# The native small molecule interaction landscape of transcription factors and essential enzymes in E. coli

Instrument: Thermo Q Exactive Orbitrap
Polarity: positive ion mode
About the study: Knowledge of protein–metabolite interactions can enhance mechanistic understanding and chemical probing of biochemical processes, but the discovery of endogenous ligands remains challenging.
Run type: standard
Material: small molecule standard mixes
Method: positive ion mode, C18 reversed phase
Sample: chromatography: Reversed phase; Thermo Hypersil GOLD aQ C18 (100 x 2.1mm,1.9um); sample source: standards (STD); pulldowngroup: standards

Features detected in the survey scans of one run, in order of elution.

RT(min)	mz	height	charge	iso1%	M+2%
7.33	279.120	3.4e4	-	-	-
7.35	651.651	2.3e5	1	45	-
7.35	670.467	8.3e4	-	-	-
7.35	653.547	7.1e4	-	-	-
7.35	636.533	5.5e4	-	-	-
7.35	304.941	4.2e4	-	-	-
7.35	247.241	3.8e4	-	-	-
7.35	247.169	3.6e4	-	-	-
7.37	647.458	2.1e5	-	-	-
7.37	649.401	1.1e5	1	55	-
7.37	281.295	4.1e4	-	-	-
7.38	680.513	1.2e5	-	-	-
7.38	693.524	1.1e5	-	-	-
7.38	903.903	7.4e4	1	75	-
7.38	498.902	4.9e4	-	-	-
7.38	269.283	4.8e4	-	-	-
7.38	335.219	3.9e4	-	-	-
7.40	340.357	2.3e5	1	26	-
7.40	605.300	1.5e5	-	-	-
7.40	666.687	1.2e5	1	48	-
7.40	624.642	7.0e4	-	-	-
7.42	221.084	1.9e5	-	-	-
7.42	239.095	1.7e5	-	-	-
7.42	295.103	1.6e5	-	-	-
7.42	281.051	9.8e4	-	-	-
7.42	225.043	8.9e4	-	-	-
7.42	309.326	8.6e4	-	-	-
7.42	591.584	5.0e4	-	-	-
7.42	281.266	4.8e4	-	-	-
7.42	205.970	4.8e4	-	-	-
7.42	350.946	4.3e4	-	-	-
7.42	571.168	4.3e4	-	-	-
7.43	479.482	1.8e5	1	34	-
7.43	575.501	6.1e4	-	-	-
7.43	366.372	5.4e4	-	-	-
7.43	501.463	5.2e4	-	-	-
7.43	221.190	3.7e4	-	-	-
7.43	406.329	3.5e4	-	-	-
7.45	304.300	2.2e5	1	27	-
7.45	942.582	1.4e5	-	-	-
